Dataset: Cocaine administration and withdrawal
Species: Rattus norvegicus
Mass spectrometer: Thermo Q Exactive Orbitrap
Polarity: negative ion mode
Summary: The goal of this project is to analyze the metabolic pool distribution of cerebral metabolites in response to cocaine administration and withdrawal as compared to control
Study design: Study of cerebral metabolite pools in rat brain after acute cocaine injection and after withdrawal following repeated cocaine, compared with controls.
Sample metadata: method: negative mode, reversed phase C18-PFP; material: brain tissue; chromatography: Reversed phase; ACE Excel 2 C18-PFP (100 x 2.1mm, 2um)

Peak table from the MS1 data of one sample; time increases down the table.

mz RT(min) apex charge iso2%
257.3 5.31 6.5e4 - -
530.8 5.32 5.7e6 1 -
265.2 5.32 5.9e5 - -
529.2 5.32 3.0e5 - -
325.2 5.32 2.7e6 1 -
529.9 5.32 7.7e5 - -
481.3 5.32 5.0e5 - -
636.2 5.32 2.3e5 1 -
351.1 5.32 7.8e4 - -
253.2 5.33 1.5e8 1 2
506.8 5.33 4.4e7 1 4
619.3 5.33 1.6e7 1 7
505.9 5.33 4.1e6 - -
299.0 5.33 1.2e6 1 -
324.5 5.33 3.7e5 - -
585.4 5.33 1.8e5 1 -
445.4 5.33 8.4e4 - -
298.3 5.34 5.6e5 - -
612.4 5.34 3.2e5 - -
519.1 5.34 1.5e5 - -
684.4 5.34 9.1e4 - -
289.3 5.34 8.7e4 - -
595.3 5.34 6.7e6 1 -
495.0 5.34 3.6e6 1 4
494.2 5.34 8.8e5 - -
482.5 5.34 3.2e5 - -
365.6 5.34 1.5e5 - -
409.4 5.34 5.3e4 - -
241.3 5.35 1.2e7 1 2
315.1 5.35 1.3e5 - -
286.1 5.35 1.2e5 - -
271.3 5.35 8.1e4 - -
287.0 5.35 7.6e4 - -
532.9 5.35 1.1e6 1 -
520.4 5.35 5.2e5 - -
544.3 5.35 2.6e5 - -
484.1 5.35 1.0e5 - -
327.3 5.36 1.2e7 1 -
630.9 5.36 1.9e6 - -
582.0 5.36 1.4e6 - -
521.2 5.36 5.7e5 - -
654.8 5.36 4.2e5 1 -
653.5 5.36 1.6e5 - -
545.0 5.36 1.0e5 - -
303.3 5.37 6.0e7 1 2
582.8 5.37 1.5e7 1 6
606.8 5.37 8.5e6 1 -
324.9 5.37 8.4e5 - -
481.3 5.37 6.4e5 - -
348.8 5.37 3.6e5 1 -
878.6 5.37 8.0e4 - -
648.8 5.37 6.2e4 - -
574.2 5.37 6.0e4 - -
279.2 5.37 8.6e7 1 2
558.9 5.37 1.7e7 1 6
339.3 5.37 1.2e6 1 9
638.3 5.37 1.1e6 1 -
557.8 5.37 1.1e6 - -
662.2 5.37 4.6e5 - -
636.1 5.37 2.1e5 - -
611.2 5.37 2.0e5 - -
785.8 5.37 1.3e5 - -
621.4 5.38 5.8e5 - -
291.4 5.38 2.7e5 - -
570.1 5.38 1.8e5 - -
496.2 5.38 1.7e5 - -
297.3 5.38 1.4e5 - -
292.3 5.38 9.5e4 - -
337.5 5.38 7.0e4 - -
683.2 5.38 6.0e4 - -
377.1 5.38 5.4e4 - -
267.3 5.39 1.9e7 1 2
608.7 5.39 4.2e6 1 -
546.9 5.39 3.6e6 1 6
632.6 5.39 8.8e5 - -
571.3 5.39 8.5e5 1 -
622.5 5.39 3.9e5 - -
546.1 5.39 3.8e5 - -
657.6 5.39 2.1e5 - -
472.3 5.39 1.1e5 - -
497.6 5.39 6.2e4 - -
329.3 5.39 5.3e7 1 4
483.4 5.39 5.5e5 - -
646.7 5.39 9.3e4 - -
478.4 5.39 8.0e4 - -
658.9 5.40 3.1e6 1 12
584.9 5.40 1.1e6 1 -
535.0 5.40 9.1e5 - -
635.1 5.40 3.6e5 - -
375.0 5.40 2.0e5 1 -
545.6 5.40 1.5e5 - -
584.6 5.41 1.4e6 1 -
317.3 5.41 1.5e5 - -
510.1 5.41 6.5e6 - -
522.2 5.41 5.4e6 1 7
634.8 5.41 5.1e5 1 -
862.5 5.41 1.4e5 - -
878.6 5.41 9.2e4 - -
255.3 5.42 1.2e8 1 2
510.9 5.42 3.6e7 1 -
305.3 5.42 2.8e7 1 3
597.3 5.42 7.8e6 1 8
300.9 5.42 1.3e6 1 -
611.9 5.42 1.0e6 - -
514.1 5.42 4.0e5 - -
637.0 5.42 3.2e5 - -
533.3 5.42 1.8e5 - -
708.9 5.42 7.3e4 - -
311.5 5.42 6.7e4 - -
610.5 5.43 9.3e5 - -
351.2 5.43 1.2e5 - -
849.6 5.43 5.9e4 - -
537.0 5.43 7.8e6 1 7
536.2 5.43 1.9e6 - -
293.3 5.43 6.6e5 - -
352.7 5.43 6.1e4 - -
473.4 5.44 1.9e6 1 -
267.3 5.44 7.2e5 - -
614.2 5.44 6.6e5 - -
587.6 5.44 3.0e5 - -
685.2 5.44 6.4e4 - -
326.9 5.45 1.9e6 1 -
586.9 5.45 9.5e5 1 11
585.5 5.45 8.9e5 - -
890.6 5.45 5.8e4 - -
281.3 5.46 1.5e8 1 3
562.9 5.46 8.2e7 1 7
613.0 5.46 8.5e5 - -
326.3 5.46 5.6e5 - -
627.0 5.46 2.4e5 - -
343.2 5.46 2.1e5 - -
928.5 5.46 2.0e5 - -
831.6 5.46 6.8e4 - -
616.3 5.46 5.7e4 - -
561.9 5.46 6.8e6 - -
498.4 5.46 1.6e6 1 -
803.5 5.46 1.7e5 - -
311.2 5.46 1.1e5 - -
863.6 5.46 8.6e4 - -
301.4 5.46 8.2e4 - -
944.4 5.46 5.6e4 - -
645.3 5.47 8.1e4 - -
835.6 5.47 6.2e4 - -
684.5 5.47 6.2e4 - -
640.3 5.47 2.4e6 1 8
550.9 5.47 2.3e6 1 7
550.1 5.47 8.7e5 - -
355.3 5.47 9.8e4 - -
314.6 5.47 9.3e4 - -
247.2 5.47 6.8e4 - -
611.9 5.48 3.3e5 - -
475.3 5.48 1.9e5 - -
293.3 5.48 1.1e5 - -
335.2 5.48 9.6e4 - -
376.3 5.48 5.3e4 - -
331.3 5.49 1.4e7 1 4
248.2 5.49 1.9e5 - -
663.9 5.49 1.6e5 - -
833.6 5.49 1.1e5 - -
249.3 5.49 7.0e4 - -
302.5 5.49 1.3e5 - -
874.8 5.49 7.0e4 - -
661.8 5.49 6.6e4 - -
299.4 5.49 6.3e4 - -
450.3 5.51 2.0e6 1 4
205.2 5.51 9.4e5 1 2
319.3 5.51 5.5e5 1 -
901.0 5.51 2.7e5 1 23
576.1 5.51 6.2e4 - -
534.1 5.51 5.5e4 - -
269.3 5.51 1.9e7 1 2
339.3 5.51 1.4e5 - -
539.9 5.51 1.4e5 1 -
901.4 5.51 1.2e5 - -
927.0 5.51 8.1e4 1 -
307.3 5.52 5.5e6 1 4
476.3 5.52 5.6e5 1 -
576.9 5.52 1.6e5 1 -
352.9 5.52 1.0e5 1 -
357.3 5.53 8.5e5 1 6
871.4 5.54 1.3e5 1 -
616.0 5.54 1.5e5 - -
875.4 5.54 9.4e4 - -
295.3 5.55 5.8e6 1 3
500.3 5.55 1.2e6 1 6
599.3 5.55 6.3e4 - -
645.6 5.55 5.7e4 - -
584.0 5.55 5.6e4 1 -
591.0 5.55 5.6e4 - -
340.8 5.55 5.6e4 - -
977.0 5.56 1.0e5 1 -
476.3 5.57 3.2e6 1 5
953.0 5.57 3.9e5 1 -
635.5 5.57 2.2e5 - -
318.5 5.58 3.5e7 1 2
317.7 5.58 1.1e7 - -
637.5 5.58 2.5e6 1 -
316.6 5.58 1.2e6 - -
364.2 5.58 4.1e5 1 -
634.9 5.58 2.5e5 - -
615.2 5.58 1.9e5 - -
363.5 5.58 1.5e5 - -
614.4 5.58 1.3e5 - -
416.3 5.58 8.3e4 1 -
650.4 5.58 6.6e4 - -
602.2 5.58 1.7e6 1 10
897.3 5.58 9.8e4 1 -
315.6 5.58 9.1e4 - -
599.8 5.58 9.0e4 - -
874.9 5.58 8.4e4 - -
572.1 5.58 5.4e4 - -
333.4 5.59 3.2e5 1 11
600.6 5.59 1.8e5 - -
646.6 5.59 1.4e5 - -
283.3 5.60 7.3e7 1 3
616.0 5.60 6.1e5 1 13
825.2 5.60 2.9e5 - -
564.9 5.60 2.3e5 - -
395.5 5.60 1.5e5 - -
380.9 5.60 1.3e5 - -
554.3 5.60 1.1e5 1 -
776.5 5.60 1.1e5 - -
608.2 5.60 1.0e5 - -
337.3 5.60 8.5e4 1 -
672.6 5.60 7.8e4 1 -
628.8 5.60 7.7e4 - -
802.3 5.60 5.7e4 - -
688.5 5.60 5.3e4 - -
969.4 5.60 5.3e4 - -
325.3 5.60 5.1e4 - -
566.9 5.60 1.1e7 1 4
328.9 5.60 8.1e5 1 -
606.8 5.60 1.9e5 - -
589.6 5.60 1.0e5 1 -
367.0 5.60 9.5e4 - -
759.7 5.60 9.4e4 - -
629.0 5.60 9.2e4 - -
249.3 5.60 9.0e4 - -
630.2 5.60 6.5e4 - -
877.0 5.60 6.4e4 - -
231.2 5.60 6.4e4 - -
526.3 5.60 6.1e4 - -
686.5 5.60 5.9e4 - -
688.8 5.60 5.5e4 - -
464.3 5.61 1.5e5 1 -
452.4 5.61 8.1e4 1 -
800.4 5.61 7.4e4 - -
729.5 5.61 5.9e4 - -
578.0 5.62 2.5e5 1 -
591.9 5.62 2.3e5 1 -
875.4 5.63 1.1e5 - -
889.3 5.63 9.9e4 1 -
902.3 5.63 5.3e4 1 -
923.5 5.63 5.5e4 1 -
309.4 5.64 4.7e6 1 4
359.4 5.64 1.2e5 1 -
346.4 5.64 7.6e4 - -
354.8 5.64 6.3e4 1 -
363.2 5.65 5.1e5 1 4
275.2 5.65 2.4e5 - -
257.3 5.65 1.5e5 1 -
392.6 5.65 1.5e5 1 -
219.2 5.65 8.6e4 1 -
276.3 5.65 7.7e4 1 -
561.7 5.65 7.3e4 - -
289.2 5.65 7.3e4 1 -
874.7 5.65 7.0e4 - -
478.3 5.65 1.7e6 1 6
295.3 5.65 1.8e5 1 -
957.1 5.65 1.3e5 1 23
971.3 5.66 1.0e5 1 25
568.0 5.67 7.3e5 1 6
554.1 5.67 6.6e5 1 6
452.3 5.67 5.0e5 1 4
617.9 5.67 8.1e4 - -
407.3 5.67 6.5e4 1 -
538.2 5.67 5.8e4 1 -
297.3 5.67 6.7e5 1 -
345.3 5.67 2.6e5 - -
567.4 5.67 1.5e5 - -
945.3 5.67 5.3e4 1 -
594.0 5.69 1.8e5 1 -
580.1 5.69 1.3e5 1 -
888.3 5.69 6.0e4 - -
875.0 5.69 1.1e5 - -
876.4 5.69 7.6e4 - -
561.8 5.71 1.0e5 1 -
979.4 5.72 9.4e4 - -
478.4 5.72 7.7e6 1 5
957.1 5.72 1.3e6 1 16
956.4 5.72 2.2e5 - -
251.3 5.72 1.1e5 1 -
297.3 5.73 8.4e5 1 9
695.4 5.73 2.8e5 1 11
617.4 5.73 1.2e5 - -
618.0 5.73 4.7e5 1 5
604.0 5.74 2.8e5 1 -
594.0 5.76 9.1e5 1 6
580.1 5.76 6.6e5 1 9
593.4 5.76 1.3e5 - -
579.5 5.76 8.0e4 - -
663.8 5.76 7.7e4 1 -
564.3 5.76 6.9e4 1 -
374.4 5.76 5.7e4 - -
389.2 5.77 2.5e6 1 4
283.2 5.77 1.4e6 1 3
301.2 5.77 9.1e5 1 4
418.8 5.77 4.5e5 1 -
375.0 5.77 3.6e5 1 4
406.9 5.77 3.3e5 1 -
315.2 5.77 2.7e5 1 6
492.4 5.77 9.5e4 1 9
239.2 5.77 8.5e4 1 -
403.3 5.77 5.5e4 - -
417.9 5.78 2.2e5 - -
323.4 5.78 6.5e4 - -
383.0 5.81 1.5e5 1 -
277.3 5.81 3.0e6 1 3
394.7 5.81 1.4e6 1 -
365.2 5.81 1.1e6 1 4
350.9 5.81 8.5e5 1 2
259.2 5.81 8.3e5 1 2
382.9 5.81 2.0e5 1 -
291.2 5.81 2.0e5 1 8
350.1 5.81 1.6e5 - -
393.5 5.81 1.2e5 - -
368.8 5.81 7.1e4 - -
91.0 5.81 6.6e4 - -
394.1 5.82 3.0e5 - -
273.3 5.82 1.0e5 1 -
647.7 5.82 7.0e4 - -
371.0 5.82 6.6e4 - -
556.1 5.83 6.6e4 1 -
356.9 5.86 5.3e4 1 -
311.4 5.87 3.9e6 1 2
253.2 5.88 2.8e6 1 -
370.8 5.88 1.1e6 1 4
326.9 5.88 8.9e5 1 -
370.1 5.88 1.4e5 - -
326.1 5.88 1.1e5 - -
369.5 5.89 7.9e4 - -
891.2 5.89 5.2e4 - -
582.1 5.90 2.5e5 1 8
596.0 5.90 2.1e5 1 10
286.3 5.90 5.3e4 - -
337.4 5.91 1.5e5 1 -
327.1 5.92 1.6e5 - -
401.1 5.92 5.9e4 1 -
415.2 5.92 5.4e5 1 -
556.1 5.92 2.8e5 1 7
570.0 5.92 2.4e5 1 -
309.3 5.92 9.1e4 1 -
279.3 5.93 6.2e5 1 -
352.9 5.93 2.0e5 - -
396.8 5.93 1.8e5 1 8
432.9 5.93 9.6e4 1 -
480.4 5.94 3.9e5 1 5
755.1 5.96 7.6e4 - -
367.4 5.96 5.2e4 - -
391.2 5.96 4.0e6 1 4
303.3 5.96 3.6e6 1 2
285.3 5.96 2.6e6 1 3
377.0 5.96 1.1e6 1 4
420.8 5.96 9.0e5 1 7
420.3 5.96 5.9e5 - -
408.9 5.96 5.2e5 1 4
317.2 5.96 5.1e5 1 4
299.3 5.96 2.0e5 1 17
874.7 5.96 1.4e5 - -
754.8 5.96 1.2e5 - -
408.1 5.96 1.0e5 - -
394.6 5.96 1.0e5 - -
91.0 5.96 7.3e4 - -
405.2 5.96 6.8e4 1 -
375.4 5.96 5.6e4 - -
900.7 5.96 5.4e4 - -
659.6 5.97 3.5e5 1 -
419.8 5.97 3.3e5 - -
376.2 5.97 1.8e5 - -
759.6 5.97 5.2e4 - -
965.2 5.98 9.1e4 1 14
417.2 5.98 7.6e4 - -
595.3 5.99 1.4e5 - -
595.9 6.00 1.6e6 1 6
582.1 6.00 1.1e6 1 6
435.3 6.00 1.1e5 1 -
395.3 6.00 1.1e5 - -
566.3 6.00 1.0e5 1 10
352.0 6.00 2.1e5 - -
370.9 6.00 1.1e5 1 -
874.2 6.00 7.6e4 - -
665.8 6.00 7.3e4 1 -
707.0 6.00 6.4e4 - -
717.5 6.00 5.9e4 - -
279.3 6.01 6.4e6 1 4
396.8 6.01 2.5e6 1 3
352.9 6.01 2.2e6 1 6
395.7 6.01 1.6e5 - -
648.7 6.01 8.0e4 - -
661.6 6.01 7.4e4 - -
